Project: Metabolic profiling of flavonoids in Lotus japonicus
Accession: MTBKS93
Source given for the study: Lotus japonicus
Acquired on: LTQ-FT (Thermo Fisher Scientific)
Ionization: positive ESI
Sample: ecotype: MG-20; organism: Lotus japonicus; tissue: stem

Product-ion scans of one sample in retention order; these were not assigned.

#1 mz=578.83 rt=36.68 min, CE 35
433.03 999
287.17 69

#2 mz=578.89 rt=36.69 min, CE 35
432.97 999
287.12 60

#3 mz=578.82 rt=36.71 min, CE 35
432.97 999
287.07 58

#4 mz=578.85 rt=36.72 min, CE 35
433.05 999
287.20 64

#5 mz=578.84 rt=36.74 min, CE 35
433.00 999
287.22 60

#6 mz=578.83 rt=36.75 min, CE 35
433.01 999
287.14 74

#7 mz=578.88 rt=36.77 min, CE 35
433.01 999
287.11 62

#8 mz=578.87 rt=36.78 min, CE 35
433.03 999
287.12 65

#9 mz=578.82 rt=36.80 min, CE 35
433.01 999
287.22 71

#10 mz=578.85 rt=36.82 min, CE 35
433.02 999
287.16 62

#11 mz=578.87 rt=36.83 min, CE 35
433.03 999
287.11 62

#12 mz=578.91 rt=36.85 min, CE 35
432.97 999
287.08 66

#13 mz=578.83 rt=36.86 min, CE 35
433.02 999
287.14 70

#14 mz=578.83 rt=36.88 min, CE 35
433.00 999
287.14 65

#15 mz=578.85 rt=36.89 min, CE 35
432.97 999
287.09 65

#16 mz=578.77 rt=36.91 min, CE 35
432.98 999
287.19 66

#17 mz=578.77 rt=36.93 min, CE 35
433.06 999
287.11 68

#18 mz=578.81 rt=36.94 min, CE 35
433.16 999
287.15 73
432.55 62

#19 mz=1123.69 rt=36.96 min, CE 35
1065.62 999
1066.63 570
1105.69 225
1067.73 186
1106.65 138
994.57 64
1107.72 58
995.58 42
1095.63 32
1037.69 31
1038.54 23
1096.63 22

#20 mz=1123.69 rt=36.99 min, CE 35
1065.62 999
1066.63 561
1105.62 235
1067.56 215
1106.64 168
994.55 78
1107.69 59
995.56 42
1037.57 36
1095.59 31
863.40 27
1038.67 26
1096.58 24
996.64 22

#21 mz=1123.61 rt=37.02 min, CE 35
1065.64 999
1066.65 625
1105.67 248
1067.72 192
1106.67 137
994.58 77
1107.69 43
995.60 43
1095.65 36
1096.61 27
1038.55 27
863.62 25
1037.53 24
996.59 22

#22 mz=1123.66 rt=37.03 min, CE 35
1065.61 999
1066.65 585
1105.67 245
1067.72 176
1106.66 148
994.55 62
1107.84 47
1037.56 40
995.54 36
1095.68 34
1038.56 28
1096.67 23
863.53 21

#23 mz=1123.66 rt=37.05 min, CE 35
1065.60 999
1066.59 576
1105.63 227
1067.61 205
1106.65 158
994.65 94
1107.73 57
1037.64 50
1095.58 34
995.73 33

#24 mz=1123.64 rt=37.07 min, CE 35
1065.60 999
1066.61 643
1105.61 254
1067.68 198
1106.65 172
994.59 82
1107.79 56
1037.68 41
1095.51 36
863.35 31
995.64 31
1038.60 27
898.57 25
1096.64 24

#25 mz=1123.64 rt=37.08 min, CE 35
1065.59 999
1066.63 607
1105.63 264
1067.63 204
1106.70 146
994.57 81
1107.78 55
995.58 46
1037.61 37
1095.75 34
1038.62 28
863.57 21
898.58 21

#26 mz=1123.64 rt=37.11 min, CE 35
1065.64 999
1066.63 563
1105.68 257
1067.60 198
1106.67 151
994.52 73
1107.77 55
995.60 44
1037.58 40
1095.60 32
863.51 25
1096.71 23
898.62 20
1038.65 20

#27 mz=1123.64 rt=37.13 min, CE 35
1065.60 999
1066.61 647
1105.62 221
1067.62 193
1106.64 180
994.56 82
995.64 45
1107.78 44
1037.53 35
1095.56 29
863.41 24
1096.57 24
1038.66 22

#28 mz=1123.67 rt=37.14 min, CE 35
1065.64 999
1066.62 572
1105.64 196
1067.65 193
1106.61 162
994.63 73
1107.75 47
995.62 37
863.39 30
1038.67 27
1095.62 25
1096.73 24
1037.66 20

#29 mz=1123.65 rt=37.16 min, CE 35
1065.66 999
1066.62 539
1105.65 262
1067.62 224
1106.73 161
994.63 82
995.53 44
1107.70 35
863.48 32
1037.69 29
1095.70 26
864.57 24
1096.63 23
1038.80 23

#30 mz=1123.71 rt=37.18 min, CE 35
1065.57 999
1066.65 623
1105.63 220
1067.73 189
1106.65 159
994.56 79
1107.61 48
995.59 46
1038.63 29
1037.66 27
1095.55 24

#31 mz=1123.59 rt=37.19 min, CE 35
1065.56 999
1066.63 727
1105.63 227
1067.74 159
1106.68 156
994.63 81
1107.78 53
995.67 43
1095.64 43
1037.69 35
1096.66 24
1038.70 24

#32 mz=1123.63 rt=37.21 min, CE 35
1065.59 999
1066.63 615
1105.66 230
1067.73 181
1106.65 175
994.55 58
1107.69 51
995.61 39
1037.69 36
1095.61 33
1096.65 32
1038.71 21
863.52 21

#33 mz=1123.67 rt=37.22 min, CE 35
1065.60 999
1066.59 599
1105.62 268
1067.70 179
1106.67 163
994.55 72
995.58 48
1107.78 47
1037.54 36
863.45 33
1095.70 33
898.44 20

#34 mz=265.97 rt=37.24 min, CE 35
249.09 999

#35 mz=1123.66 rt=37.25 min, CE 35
1065.65 999
1066.65 616
1105.66 248
1067.72 206
1106.71 164
994.57 76
1107.67 53
995.64 44
1095.65 43
1037.65 41
1038.65 29
898.60 23

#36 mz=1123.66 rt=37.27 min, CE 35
1065.67 999
1066.64 659
1105.70 245
1067.70 198
1106.67 151
994.60 54
1107.71 45
1095.62 41
995.57 33
1037.61 26
1038.72 26
863.53 23
1096.70 23

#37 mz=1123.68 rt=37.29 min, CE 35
1065.65 999
1066.65 625
1105.64 240
1067.61 181
1106.64 138
994.56 72
1107.70 62
995.62 38
1037.57 35
1095.57 31
863.55 30
1096.64 25
1038.61 24
996.74 24

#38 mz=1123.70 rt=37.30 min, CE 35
1065.63 999
1066.66 619
1105.66 269
1067.65 204
1106.69 165
994.54 79
1107.75 49
995.69 47
1095.66 45
1037.57 30
1038.68 26

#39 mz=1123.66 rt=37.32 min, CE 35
1065.66 999
1066.60 570
1105.66 217
1067.62 194
1106.63 170
994.52 68
1107.70 51
995.63 43
1095.62 35
1037.67 34
1096.64 26
1038.69 23
898.49 23
948.68 20

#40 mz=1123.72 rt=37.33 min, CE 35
1065.62 999
1066.59 592
1105.70 251
1067.61 206
1106.69 131
994.60 107
1107.69 68
995.61 46
863.50 42
1037.75 36
1095.62 36
1038.67 30
1061.70 25
864.55 21
1096.68 20

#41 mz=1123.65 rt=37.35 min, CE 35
1065.66 999
1066.66 574
1105.66 226
1067.63 186
1106.70 152
994.60 107
1107.78 54
1037.61 41
1096.70 37
1095.61 36
995.59 32
1038.58 28
863.42 26

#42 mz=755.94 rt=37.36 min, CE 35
559.03 999
720.83 984
589.08 239
323.25 230
541.06 207
311.17 198
523.13 152
325.27 133
691.06 96
340.98 71
335.22 40
588.42 38
401.26 38
353.06 35
345.08 35
291.16 32
582.94 31
601.07 30
365.28 28
279.18 27
419.14 27
721.79 24
377.27 22
487.08 22

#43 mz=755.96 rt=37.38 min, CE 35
720.86 999
559.05 919
588.97 262
323.10 194
311.12 192
541.03 175
523.02 159
325.27 136
340.94 66
690.99 52
401.31 43
353.17 41
365.10 39
335.16 35
344.96 33
377.16 32
505.18 29
655.22 29
291.20 26
419.20 24
721.92 21
583.09 21

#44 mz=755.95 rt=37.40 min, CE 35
559.08 999
720.98 782
589.15 211
541.07 193
323.21 185
311.25 158
325.20 151
523.01 121
340.97 78
720.32 78
690.95 63
443.25 42
588.44 33
345.02 32
279.15 29
353.21 29
505.22 28
600.97 25
365.10 25
583.16 23
655.16 23
401.20 23
419.10 23
335.07 22
637.36 22

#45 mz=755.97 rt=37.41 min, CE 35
559.03 999
720.93 880
589.01 257
541.08 198
311.12 175
323.13 171
523.12 155
325.18 115
720.26 98
341.02 71
691.19 62
353.15 41
345.13 36
505.10 32
443.25 28
279.24 27
335.27 26
601.02 25
559.95 24
401.10 22
721.90 22
291.07 21
571.26 20

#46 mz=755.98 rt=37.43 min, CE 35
720.86 999
559.04 988
589.01 306
541.02 214
323.11 198
311.24 170
325.18 153
523.14 149
691.00 78
340.86 65
443.11 42
365.16 40
335.26 40
353.08 37
401.16 37
601.05 31
419.12 30
505.17 29
571.24 28
291.15 25
345.15 25
583.15 24
377.15 23
721.96 23

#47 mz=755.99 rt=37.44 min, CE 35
720.84 999
559.09 877
589.04 232
541.17 177
325.28 153
311.20 149
323.15 148
523.24 106
341.01 84
690.89 59
377.22 32
505.17 32
353.22 28
401.22 27
601.17 25
345.09 25
673.15 24
443.21 22
279.25 22
335.29 22
291.29 21

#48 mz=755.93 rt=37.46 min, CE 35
720.87 999
559.12 958
588.97 266
541.10 213
323.13 205
311.08 193
523.09 172
325.17 145
341.01 93
691.01 65
558.50 64
443.13 44
365.23 37
401.29 36
601.12 33
505.07 31
353.15 31
335.17 28
345.19 28
419.18 27
673.10 26
279.18 22
583.02 21
377.07 20

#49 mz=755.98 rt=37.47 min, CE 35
720.86 999
559.04 902
589.06 225
541.28 180
323.26 175
311.12 175
325.18 148
523.08 114
341.06 61
691.01 56
353.14 41
505.06 32
540.64 30
345.07 26
401.18 24
365.19 24
291.20 23
600.63 23
251.22 23
335.20 22
377.13 21

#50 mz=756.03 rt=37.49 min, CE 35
720.88 999
559.02 982
588.99 250
323.16 207
311.18 193
541.09 177
523.01 177
325.20 133
340.92 76
691.05 70
353.15 43
345.07 38
335.12 34
588.38 33
401.12 32
365.25 31
279.28 31
721.90 29
582.96 27
291.15 24
443.32 23
419.28 21

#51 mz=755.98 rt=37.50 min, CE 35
559.02 999
720.94 922
588.98 277
311.15 227
541.01 205
323.11 201
325.14 165
523.04 151
720.21 110
341.06 89
691.05 87
353.03 56
365.10 39
722.08 34
291.29 33
601.13 33
443.09 32
505.15 31
344.91 29
279.25 28
560.09 26
419.05 26
377.02 25
571.16 24
401.26 23
335.15 23
347.14 22
